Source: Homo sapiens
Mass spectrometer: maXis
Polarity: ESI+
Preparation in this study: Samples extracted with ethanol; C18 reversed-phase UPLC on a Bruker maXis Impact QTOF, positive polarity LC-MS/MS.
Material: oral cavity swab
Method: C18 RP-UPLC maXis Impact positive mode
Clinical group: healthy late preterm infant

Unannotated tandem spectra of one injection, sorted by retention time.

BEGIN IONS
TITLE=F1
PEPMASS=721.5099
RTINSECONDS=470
133.0870 1
177.1092 1
184.0725 1
270.3145 2
275.2002 1
337.1073 1
365.1339 1
718.4332 1
718.4843 1
718.5473 1
719.4407 4
721.5105 100
END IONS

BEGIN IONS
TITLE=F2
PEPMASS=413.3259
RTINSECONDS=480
81.0706 1
107.0890 1
133.1012 2
135.1157 1
145.1026 2
147.1189 1
149.1319 2
157.1013 2
159.1193 1
173.1297 1
211.1453 1
213.1631 1
301.2101 1
331.2178 2
397.3143 1
411.3147 3
411.3651 13
413.3259 100
END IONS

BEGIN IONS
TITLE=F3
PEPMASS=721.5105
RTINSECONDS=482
89.0618 1
133.0876 1
163.1120 1
184.0730 1
227.1303 1
333.2791 1
337.1037 1
365.1362 1
405.3021 1
411.3622 2
542.4408 1
718.4406 1
719.4440 3
721.5098 100
END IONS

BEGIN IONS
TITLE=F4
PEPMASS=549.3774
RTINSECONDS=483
142.0620 1
233.0801 1
243.1257 1
319.2307 1
337.1038 4
338.1089 1
381.1915 1
421.2193 1
545.4064 1
546.4068 12
547.2709 1
547.3593 7
547.4075 4
549.3781 100
END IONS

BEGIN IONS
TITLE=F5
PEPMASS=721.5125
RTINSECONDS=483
95.0865 2
133.0871 2
184.0747 5
337.1049 2
365.1346 2
417.2996 2
718.4112 2
718.4819 4
719.4397 7
721.5108 100
END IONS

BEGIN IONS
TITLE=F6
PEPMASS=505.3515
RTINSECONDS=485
127.0372 1
156.0746 1
233.1180 1
267.0528 1
293.2090 1
337.1642 2
377.1910 1
501.3884 1
502.3803 20
503.3834 8
505.3513 100
END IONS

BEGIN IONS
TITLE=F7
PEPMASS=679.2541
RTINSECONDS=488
184.0739 5
337.1053 47
338.1097 10
365.1369 100
366.1390 17
367.1461 3
514.4096 8
515.4149 3
677.4783 8
END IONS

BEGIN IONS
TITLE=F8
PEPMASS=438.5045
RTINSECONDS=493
98.0704 2
109.1012 2
135.1160 2
161.1328 2
203.1808 2
214.2514 2
217.1606 2
285.1878 2
340.2773 4
341.2789 2
423.3295 4
438.5053 100
END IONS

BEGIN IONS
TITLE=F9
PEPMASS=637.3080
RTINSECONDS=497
147.1172 6
239.0458 4
295.1096 3
325.1982 4
337.0248 22
337.1050 3
338.0276 3
393.0873 32
394.0903 6
469.1189 4
525.1807 27
526.1848 9
581.2444 100
582.2474 32
583.2502 7
637.3082 39
END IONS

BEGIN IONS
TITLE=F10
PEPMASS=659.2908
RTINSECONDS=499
149.1321 1
337.1049 1
582.2547 1
583.2451 3
601.3079 1
639.3196 2
656.3954 1
656.4655 1
657.3983 2
657.4518 13
659.2894 100
END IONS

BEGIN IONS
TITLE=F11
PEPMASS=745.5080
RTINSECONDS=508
184.0729 15
185.0778 1
308.2932 1
309.2800 3
310.2840 3
311.2888 1
337.1028 1
365.1379 1
429.3748 1
431.2875 1
605.5487 1
743.3929 1
743.4794 2
745.5087 100
END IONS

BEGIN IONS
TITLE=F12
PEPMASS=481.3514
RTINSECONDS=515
81.0717 2
97.1010 2
107.0845 2
109.1045 2
125.0957 5
159.1167 3
478.3393 4
479.3345 3
479.3624 3
481.3505 100
END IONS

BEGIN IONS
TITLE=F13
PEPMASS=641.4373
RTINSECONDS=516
117.0917 1
125.0955 1
175.1371 2
177.1111 2
186.1258 1
233.1746 2
297.2758 3
305.1588 3
313.2008 1
325.1999 11
326.2060 2
337.1049 10
338.1149 1
345.2068 1
389.2517 2
397.2193 2
425.3461 1
447.2948 2
455.3407 2
563.3771 1
625.4236 1
638.4346 1
639.3408 2
639.4235 4
641.4384 100
END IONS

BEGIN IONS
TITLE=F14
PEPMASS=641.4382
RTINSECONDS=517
117.0910 5
125.0965 1
157.1036 1
175.1331 1
227.1284 1
293.1721 1
297.2677 1
303.1420 2
305.1573 2
325.1993 8
326.2006 2
337.1043 4
338.1093 2
389.2596 1
447.2924 2
455.3389 1
505.3297 1
621.4243 2
638.4316 2
639.4113 3
639.4578 3
641.4387 100
END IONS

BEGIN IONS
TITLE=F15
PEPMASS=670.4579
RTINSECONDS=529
81.0347 1
117.0903 3
157.1029 2
175.1338 2
233.1770 2
280.2661 1
298.2780 1
313.2047 1
325.1987 2
332.2136 1
337.1028 1
365.1413 2
371.2367 1
389.2524 2
407.2096 1
447.2945 4
448.2958 1
487.3305 1
505.3351 2
563.3754 3
564.3868 1
621.4203 1
622.4277 1
650.6076 1
651.6153 1
667.4551 3
667.5117 4
667.9381 1
668.3832 1
668.4406 1
668.5206 3
670.4577 100
END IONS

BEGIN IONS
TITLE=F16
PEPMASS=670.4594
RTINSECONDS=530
117.0924 3
157.1033 2
175.1326 2
186.1229 1
227.1289 1
233.1716 2
255.1529 1
278.9875 1
280.2647 1
298.2748 1
313.2051 1
325.2016 1
331.2098 1
337.0975 1
353.0181 1
365.1325 2
389.2501 3
401.2259 1
407.2065 4
447.2956 2
448.2983 1
505.3326 2
563.3813 2
617.3096 1
621.4205 2
650.6078 1
667.4485 2
667.5128 5
668.4590 1
668.5188 2
670.4598 100
END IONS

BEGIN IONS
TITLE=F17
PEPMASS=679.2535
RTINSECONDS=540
87.0452 3
108.0865 3
117.0912 6
157.1232 2
175.1327 3
337.1057 44
338.1083 9
365.1360 100
366.1393 20
367.1454 2
677.3932 2
677.4618 4
END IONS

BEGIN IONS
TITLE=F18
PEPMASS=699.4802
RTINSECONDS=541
99.0831 1
117.0909 3
133.0848 1
149.0951 1
157.1027 1
157.1236 1
175.1312 4
184.0728 15
185.0761 1
186.1247 2
233.1722 2
313.1972 2
331.2098 1
371.2410 1
389.2526 3
390.2520 1
401.2298 1
429.2815 1
445.2780 1
447.2966 2
448.2993 1
487.3286 1
503.3161 1
505.3372 4
506.3397 1
563.3721 2
621.4196 2
679.4573 2
680.4642 1
696.4689 1
697.4823 2
699.4796 100
END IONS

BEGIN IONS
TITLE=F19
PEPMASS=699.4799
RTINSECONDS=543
87.0458 1
99.0814 1
115.0758 1
117.0912 3
157.1030 1
157.1212 1
175.1304 2
184.0726 12
186.1251 1
233.1768 2
313.1958 1
331.2091 1
371.2426 1
389.2514 4
401.2276 1
429.2851 1
447.2985 3
448.2957 2
505.3332 3
506.3338 1
561.3619 1
563.3774 3
564.3858 1
621.4174 2
679.4608 2
680.4681 1
696.4698 2
697.4216 1
697.4764 2
699.4792 100
END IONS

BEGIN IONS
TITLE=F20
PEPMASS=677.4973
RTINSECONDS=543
87.0460 3
99.0818 4
108.0873 3
115.0759 2
117.0914 5
137.1078 2
157.1231 2
175.1320 6
233.1729 2
337.1055 46
338.1085 9
365.1362 100
366.1400 20
367.1417 2
674.4905 2
675.4476 4
END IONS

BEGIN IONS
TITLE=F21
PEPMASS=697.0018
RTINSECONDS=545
81.0327 11
99.0826 13
108.0862 11
115.0772 22
117.0905 46
157.1019 17
157.1229 11
175.1324 34
184.0728 13
186.1233 29
197.1163 11
211.0936 15
227.1290 44
255.1553 14
331.2113 18
337.1049 14
387.2369 16
389.2491 25
397.2197 11
437.2217 17
447.2965 25
448.2960 13
503.3145 11
505.3413 45
506.3497 14
509.3819 20
510.3832 11
563.3690 14
564.3809 11
621.4141 21
677.4501 11
679.4658 38
680.4734 14
693.4618 100
694.4601 87
695.4768 35
END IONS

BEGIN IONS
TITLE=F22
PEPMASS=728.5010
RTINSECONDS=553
115.0774 1
117.0918 3
157.1028 2
175.1332 2
184.0735 2
186.1242 2
233.1739 2
255.1544 1
295.0085 1
313.1964 2
331.2080 1
371.2425 1
389.2519 3
390.2539 1
429.2831 1
447.2943 4
448.2941 1
505.3349 3
506.3373 1
563.3781 2
564.3793 1
621.4180 2
622.4236 1
679.4642 2
724.4699 1
724.9734 4
725.4125 1
725.4998 13
725.8364 12
725.9736 1
726.1740 6
726.5082 4
726.8529 1
728.5019 100
END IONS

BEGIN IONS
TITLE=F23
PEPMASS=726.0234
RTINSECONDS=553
99.0809 23
108.0858 15
115.0740 15
117.0916 78
157.1042 33
157.1216 33
175.1324 44
184.0732 13
186.1237 29
215.1460 13
233.1740 38
244.1650 17
273.1848 14
313.1989 25
331.2082 28
361.2733 27
371.2390 21
389.2494 58
390.2532 14
409.2667 17
447.2962 74
448.2936 13
467.3107 27
505.3347 68
506.3379 32
563.3792 68
621.4208 45
622.4302 20
667.3225 17
679.4581 39
680.4673 23
723.3984 100
724.3992 71
724.4653 80
END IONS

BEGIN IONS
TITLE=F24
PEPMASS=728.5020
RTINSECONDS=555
81.0334 1
99.0806 1
115.0744 1
117.0913 4
157.1031 1
157.1190 1
175.1331 2
184.0734 2
186.1252 2
233.1744 1
313.2004 1
331.2087 2
332.2167 1
337.1047 1
389.2498 3
390.2558 1
429.2820 1
447.2929 4
448.2931 1
505.3364 4
506.3401 1
563.3773 2
564.3824 1
621.4215 2
622.4264 1
679.4601 2
680.4652 1
724.9741 2
725.4083 1
725.4984 7
725.8351 8
725.9764 1
726.1678 6
726.5005 3
726.8389 2
728.5009 100
END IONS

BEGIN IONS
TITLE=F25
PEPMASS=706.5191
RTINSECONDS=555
79.0675 3
81.0681 2
87.0460 17
97.0653 3
99.0810 13
100.0833 2
101.0977 4
108.0867 16
115.0754 15
117.0908 35
118.0937 2
137.1059 12
157.1219 11
166.1262 7
173.1182 3
175.1319 27
184.0720 35
185.0749 2
233.1744 13
234.1753 2
243.1001 2
291.2154 4
309.2245 4
337.1028 2
365.1352 100
366.1379 20
367.1383 3
367.2687 6
425.3171 3
577.2626 3
651.3270 3
702.9563 9
703.4589 10
703.5264 7
704.4345 3
704.4961 3
END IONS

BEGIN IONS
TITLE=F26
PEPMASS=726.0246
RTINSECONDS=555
87.0454 24
99.0814 23
115.0764 33
117.0907 66
157.1030 36
157.1213 46
175.1319 69
186.1232 43
215.1443 26
233.1745 36
313.1985 25
331.2065 39
337.1062 25
361.2730 32
371.2369 23
380.2419 14
389.2502 75
390.2520 19
409.2653 16
447.2951 100
448.2982 29
467.3098 14
496.3300 16
505.3325 56
506.3359 23
563.3804 45
564.3860 17
621.4166 51
667.3337 22
679.4637 49
680.4629 18
723.3969 93
723.4941 18
724.3969 49
724.4694 60
END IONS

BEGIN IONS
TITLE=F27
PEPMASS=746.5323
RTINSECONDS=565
87.0451 6
99.0810 10
108.0872 16
115.0758 19
117.0919 74
157.1024 11
157.1233 20
175.1322 48
184.0725 100
185.0769 10
186.1243 16
233.1758 27
291.2184 8
313.1979 18
331.2089 18
371.2411 14
389.2511 34
447.2927 59
448.2993 12
487.3256 9
503.3171 9
505.3339 39
506.3422 11
561.3640 8
563.3799 33
564.3760 11
619.3959 8
621.4206 28
622.4191 11
679.4627 24
680.4557 11
737.5017 20
738.5046 11
743.5176 7
744.5257 6
744.5973 7
END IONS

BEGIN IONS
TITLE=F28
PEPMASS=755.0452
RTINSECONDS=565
81.0327 16
115.0767 27
117.0917 75
157.1041 36
157.1205 39
175.1325 93
184.0728 78
186.1232 51
215.1470 33
233.1743 43
273.1870 13
291.2167 31
302.2090 19
313.1954 28
331.2100 39
389.2486 50
445.2327 14
447.2900 100
448.2904 19
487.3230 15
503.3231 21
505.3348 98
506.3371 18
563.3787 53
564.3819 15
619.4042 13
621.4138 67
622.4198 24
679.4616 54
680.4700 20
737.4987 39
738.5051 17
751.5255 18
753.4976 24
END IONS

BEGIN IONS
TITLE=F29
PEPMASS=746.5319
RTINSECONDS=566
87.0456 10
99.0804 23
108.0861 21
115.0757 43
117.0915 100
157.1041 30
157.1212 30
175.1329 81
184.0730 91
186.1236 25
233.1737 38
234.1762 12
291.2185 15
313.1978 29
331.2103 34
371.2408 16
387.2290 12
389.2513 67
390.2542 11
447.2921 85
448.2999 21
503.3211 21
505.3366 64
506.3379 21
561.3690 12
563.3793 61
564.3806 22
619.4052 14
621.4203 43
622.4267 18
677.4470 11
679.4604 40
680.4598 21
735.4828 10
737.5034 30
738.5070 14
END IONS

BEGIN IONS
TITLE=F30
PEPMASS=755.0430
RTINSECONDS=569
81.0335 14
87.0463 17
99.0800 25
115.0764 51
117.0912 85
157.1036 26
157.1215 26
175.1317 100
184.0730 85
186.1226 48
215.1447 32
233.1752 38
244.1685 13
255.1527 18
313.1986 32
331.2102 39
371.2416 26
387.2348 22
389.2501 60
390.2531 24
445.2770 17
447.2955 94
448.2937 17
503.3157 14
505.3354 57
506.3392 29
563.3770 81
564.3832 24
619.4005 25
621.4197 65
622.4247 24
679.4643 54
737.4995 40
738.5061 18
751.5295 23
END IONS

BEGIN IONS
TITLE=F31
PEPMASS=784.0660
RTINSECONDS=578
87.0455 12
99.0805 19
108.0879 12
115.0765 18
117.0912 74
157.1053 20
157.1212 26
175.1331 63
184.0727 100
186.1242 31
206.1395 8
215.1461 15
233.1747 22
244.1628 8
273.1868 10
291.2152 9
313.1986 14
331.2099 16
389.2510 47
390.2546 8
429.2817 7
447.2930 48
448.2965 17
505.3361 51
506.3366 12
561.3648 8
563.3774 47
564.3864 13
570.5270 7
621.4219 39
622.4250 16
679.4620 31
680.4661 11
737.5056 22
738.5111 10
781.5738 8
END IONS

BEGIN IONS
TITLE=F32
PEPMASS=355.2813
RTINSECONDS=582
105.0344 6
355.2819 100
END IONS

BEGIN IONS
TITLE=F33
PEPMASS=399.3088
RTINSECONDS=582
115.9645 6
116.9703 3
117.9584 5
135.1174 5
147.1160 3
159.1146 4
396.4561 12
397.2958 5
397.4552 5
399.3093 100
END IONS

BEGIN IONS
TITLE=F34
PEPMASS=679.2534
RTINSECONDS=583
337.1049 43
338.1074 10
365.1359 100
366.1394 19
367.1429 3
END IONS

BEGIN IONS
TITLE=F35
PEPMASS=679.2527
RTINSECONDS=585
337.1050 47
338.1076 8
365.1357 100
366.1390 18
367.1423 2
END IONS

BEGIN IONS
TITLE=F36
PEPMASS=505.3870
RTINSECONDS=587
324.3222 5
505.3849 100
END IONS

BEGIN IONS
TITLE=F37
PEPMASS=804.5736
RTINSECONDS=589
87.0445 15
99.0793 19
108.0859 20
115.0759 55
117.0908 100
157.1032 25
157.1227 50
175.1320 89
186.1241 32
215.1440 15
233.1737 40
291.2169 18
313.1964 15
331.2101 24
371.2385 19
389.2506 62
390.2531 15
429.2799 13
447.2917 88
448.2975 19
503.3177 14
505.3360 79
506.3371 25
563.3795 80
564.3807 18
619.4021 13
621.4178 63
622.4209 22
677.4468 15
679.4648 60
680.4710 19
737.5055 39
738.5110 14
795.5455 44
796.5421 15
802.8911 92
END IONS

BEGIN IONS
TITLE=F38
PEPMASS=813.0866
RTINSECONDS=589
87.0456 14
99.0817 24
115.0756 28
117.0919 91
137.1039 18
157.1027 37
157.1221 50
175.1325 58
184.0729 18
186.1235 48
215.1454 29
233.1746 36
244.1645 32
255.1564 18
291.2169 19
313.1977 23
331.2089 24
337.1076 13
371.2528 13
389.2516 90
390.2492 14
447.2939 100
448.2954 23
505.3355 75
506.3388 29
563.3764 96
564.3771 43
619.4036 18
621.4185 77
622.4229 36
679.4614 73
680.4677 26
737.5081 38
738.5042 29
795.5428 27
796.5546 35
END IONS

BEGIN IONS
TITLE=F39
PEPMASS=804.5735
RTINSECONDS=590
87.0440 14
99.0818 30
108.0872 23
115.0745 44
117.0917 100
157.1051 28
157.1220 58
175.1322 93
186.1244 44
233.1748 64
291.2169 14
313.1986 23
331.2085 36
371.2375 19
387.2343 19
389.2507 80
445.2839 14
447.2926 84
448.2927 21
503.3165 15
505.3347 86
506.3362 23
561.3607 22
563.3804 89
564.3824 21
621.4215 72
622.4242 23
677.4483 16
679.4590 65
680.4664 20
681.4662 13
737.5063 46
738.5052 19
795.5471 39
796.5520 20
802.8879 42
END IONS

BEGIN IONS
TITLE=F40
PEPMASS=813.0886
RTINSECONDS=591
87.0442 17
99.0810 26
115.0757 32
117.0909 94
157.1042 37
157.1224 47
175.1323 76
184.0712 18
186.1237 57
233.1744 32
244.1678 32
273.1894 19
302.2046 16
313.2023 24
331.2116 29
387.2299 17
389.2511 70
390.2582 16
445.2789 19
447.2921 100
448.2943 32
503.3216 17
505.3364 96
506.3446 27
561.3608 19
563.3757 98
564.3831 33
619.4047 17
621.4199 94
622.4189 24
679.4644 67
680.4636 29
737.5059 61
738.5115 30
795.5449 39
796.5471 26
END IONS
